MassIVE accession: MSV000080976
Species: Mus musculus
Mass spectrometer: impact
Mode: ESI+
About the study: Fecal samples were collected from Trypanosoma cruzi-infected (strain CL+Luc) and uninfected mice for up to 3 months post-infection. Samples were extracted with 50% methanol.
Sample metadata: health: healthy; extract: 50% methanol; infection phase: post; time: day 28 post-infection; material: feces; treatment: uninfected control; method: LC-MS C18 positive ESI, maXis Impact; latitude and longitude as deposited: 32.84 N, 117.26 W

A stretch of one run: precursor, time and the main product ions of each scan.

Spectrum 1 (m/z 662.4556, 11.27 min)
strong (>30%): 660.4387 660.1922 659.9478 659.6992 659.4479 659.2015 658.9514 467.3120 447.2883 438.2915 175.1376 117.0954
medium (5-30%): 660.6866 641.4355 621.4159 584.3875 563.3790 541.3516 533.3546 505.3312 504.3324 491.3234 490.3244 461.2973 446.2867 409.7710 409.2713 380.2462 186.1286 157.1269 133.0894 115.0806 99.0857

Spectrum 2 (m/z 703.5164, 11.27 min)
strong (>30%): 701.8146 701.4811 679.4615 447.2948 438.2918
medium (5-30%): 680.4665 622.4225 621.4193 583.3979 564.3817 563.3779 554.8761 554.3729 525.8550 525.3550 505.3366 496.8363 496.3327 467.8133 467.3121 448.3009 438.7926 409.7726 409.2697 389.2541 380.2497 371.2450 351.2289 331.2128 313.2028 233.1787 186.1284 175.1370 157.1258 157.1078 117.0955

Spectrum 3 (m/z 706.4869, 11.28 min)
strong (>30%): 706.4873
medium (5-30%): 687.1397 686.8058 679.4622 621.4206 563.3793 525.3542 505.3372 496.3327 467.3130 447.2961 438.2910 409.2699 389.2542 380.2494 117.0954
weak (<5%): 687.4746 680.4638 622.4244 583.3952 554.8766 554.3743 525.8555 496.8364 467.8141 438.7922 409.7720 380.7505 371.2436 351.2285 331.2128 313.2026 186.1284 175.1373 157.1083 99.0849

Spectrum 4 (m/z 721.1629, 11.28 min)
strong (>30%): 721.1632
medium (5-30%): 460.3041
weak (<5%): 679.4620 665.4474 621.4191 607.4042 576.3875 563.3777 554.3752 549.3631 547.3664 525.3544 518.8484 518.3477 505.3374 496.3315 491.3222 489.8281 489.3234 467.8148 467.3125 460.8056 447.2947 438.7923 438.2898 433.2802 431.2828 409.2699 402.2620 389.2542 380.2493 375.2386 373.2408 175.1368 117.0955 99.0855

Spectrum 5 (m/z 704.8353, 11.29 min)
strong (>30%): 702.4835 702.1501 701.8156 701.4817 679.4630 621.4192 563.3795 525.3533 505.3368 496.3337 467.3121 447.2950 438.2921 409.2704 389.2538 175.1367 117.0952
medium (5-30%): 687.1407 686.8052 680.4629 583.3970 564.3823 554.3745 525.8565 496.8350 467.8131 438.7924 409.7713 380.7521 380.2493 371.2443 351.2284 313.2033 233.1786 186.1292 157.1087

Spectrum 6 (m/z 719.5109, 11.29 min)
strong (>30%): 717.9879 717.7382 679.4612 665.4463 621.4196 607.4050 563.3791 549.3628 547.3679 525.3545 518.8483 518.3456 505.3368 496.8360 496.3326 491.3209 489.8264 489.3251 467.8152 467.3135 460.3044 447.2948 438.2928 433.2804 431.2828 409.2703 402.2623 389.2550 380.2487 375.2392 371.2450 233.1788 186.1285 175.1376 157.1264 117.0960

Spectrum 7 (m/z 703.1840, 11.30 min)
strong (>30%): 701.4816 679.4626 621.4200 563.3785 554.3745 525.3539 505.3378 496.3337 467.3126 447.2957 438.7921 438.2899 409.2709 389.2540 380.2495 175.1373 117.0956
medium (5-30%): 700.2159 680.4648 622.4219 583.3956 554.8777 525.8572 496.8357 467.8143 448.2986 429.2870 409.7719 371.2440 351.2301 331.2144 313.2024 233.1788 186.1287 157.1268 157.1074

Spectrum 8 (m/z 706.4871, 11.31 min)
strong (>30%): 706.4870
medium (5-30%): 679.4611 621.4201 563.3773 525.3526 505.3370 496.3320 467.3114 447.2941 438.2903 409.2709 389.2538 380.2489
weak (<5%): 687.1384 686.8046 680.4641 622.4231 583.3956 564.3823 554.8752 554.3740 525.8527 496.8343 467.8135 448.2989 438.7923 409.7705 371.2448 351.2281 331.2114 313.2039 233.1789 186.1288 175.1371 157.1076 117.0953

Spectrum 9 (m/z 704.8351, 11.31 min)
strong (>30%): 702.4850 702.1495 701.8149 701.4794 680.4640 679.4622 622.4230 621.4200 563.3778 554.3746 525.3525 505.3368 496.8347 496.3327 467.8129 467.3120 447.2954 438.7929 438.2910 409.7730 409.2697 389.2532 380.2502 371.2425 313.2011 186.1285 175.1368 117.0953
medium (5-30%): 687.1398 686.8060 564.3796 525.8548 331.2116 233.1790 157.1261 157.1082

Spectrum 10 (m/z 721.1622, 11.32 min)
strong (>30%): 721.1625
weak (<5%): 679.4604 665.4471 621.4200 607.4034 563.3768 549.3609 547.3650 525.3538 518.8456 518.3458 505.3366 496.3331 491.3217 489.8276 489.3237 467.8131 467.3114 460.8077 460.3037 447.2955 438.7932 438.2920 433.2785 431.7850 431.2840 409.2696 402.2617 389.2526 380.2495 375.2384 373.2411 233.1788 186.1283 175.1365 117.0954

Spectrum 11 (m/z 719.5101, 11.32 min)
strong (>30%): 717.9897 717.7399 717.4896 679.4616 665.4454 621.4196 607.4053 563.3780 554.3738 549.3611 547.3645 525.3521 518.3441 505.3373 496.3316 491.3197 489.3233 467.3114 460.8067 460.3037 447.2952 438.2887 433.2791 431.2827 409.2693 402.2623 389.2527 380.2508 375.2380 373.2412 233.1788 186.1281 175.1377 157.1268 117.0954 99.0849

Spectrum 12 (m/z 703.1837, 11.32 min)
strong (>30%): 701.4799 680.4651 679.4613 621.4193 563.3785 554.3766 525.8560 525.3527 505.3370 496.8347 496.3315 467.8133 467.3114 447.2955 438.7914 438.2902 409.7728 409.2701 389.2534 380.2488 233.1788 186.1285 175.1371 117.0955
medium (5-30%): 700.2175 622.4236 583.8976 583.3955 554.8770 380.7510 371.2430 351.2283 331.2114 313.2020 157.1256 157.1092
